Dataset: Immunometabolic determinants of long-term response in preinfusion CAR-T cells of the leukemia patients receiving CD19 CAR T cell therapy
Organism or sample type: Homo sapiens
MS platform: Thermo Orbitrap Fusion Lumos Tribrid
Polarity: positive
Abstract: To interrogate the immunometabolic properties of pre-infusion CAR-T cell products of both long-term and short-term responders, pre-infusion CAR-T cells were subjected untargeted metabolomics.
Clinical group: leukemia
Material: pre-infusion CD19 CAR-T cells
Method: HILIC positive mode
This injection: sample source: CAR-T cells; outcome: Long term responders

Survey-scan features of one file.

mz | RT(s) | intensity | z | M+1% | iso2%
204.1242 | 83 | 2.1e5 | - | - | -
229.1195 | 83 | 2.0e5 | - | - | -
177.1135 | 83 | 1.9e5 | - | - | -
208.1696 | 83 | 1.6e5 | - | - | -
214.1083 | 83 | 1.4e5 | - | - | -
189.1135 | 83 | 1.3e5 | - | - | -
165.0771 | 83 | 1.2e5 | - | - | -
108.0556 | 83 | 9.8e4 | - | - | -
214.1437 | 83 | 5.5e5 | - | - | -
265.1629 | 83 | 2.8e5 | - | - | -
214.1227 | 83 | 1.4e5 | - | - | -
213.1598 | 83 | 9.7e4 | - | - | -
128.1070 | 84 | 1.9e5 | - | - | -
163.0978 | 84 | 9.7e5 | - | - | -
96.0556 | 84 | 2.2e5 | - | - | -
86.0838 | 84 | 1.6e5 | - | - | -
181.1085 | 84 | 1.5e5 | - | - | -
207.1590 | 84 | 1.1e5 | - | - | -
142.0863 | 85 | 1.0e5 | - | - | -
140.1069 | 85 | 9.8e4 | - | - | -
473.2646 | 85 | 9.7e4 | - | - | -
115.0865 | 86 | 8.2e5 | - | - | -
196.1332 | 86 | 2.4e5 | - | - | -
137.0960 | 86 | 2.0e5 | - | - | -
212.1281 | 86 | 1.6e5 | - | - | -
74.0938 | 86 | 1.3e5 | - | - | -
353.3244 | 86 | 1.2e5 | - | - | -
123.0497 | 87 | 1.8e5 | - | - | -
139.0947 | 87 | 1.3e5 | - | - | -
244.1546 | 87 | 1.2e5 | - | - | -
340.2845 | 87 | 1.1e5 | - | - | -
113.1073 | 87 | 9.9e5 | - | - | -
144.0768 | 87 | 6.3e5 | - | - | -
134.0811 | 87 | 1.3e5 | - | - | -
71.0603 | 87 | 1.0e5 | - | - | -
125.0902 | 88 | 7.6e5 | - | - | -
99.0916 | 88 | 4.4e5 | - | - | -
81.0170 | 88 | 2.9e5 | - | - | -
230.1036 | 88 | 1.5e5 | - | - | -
140.1263 | 88 | 9.5e4 | - | - | -
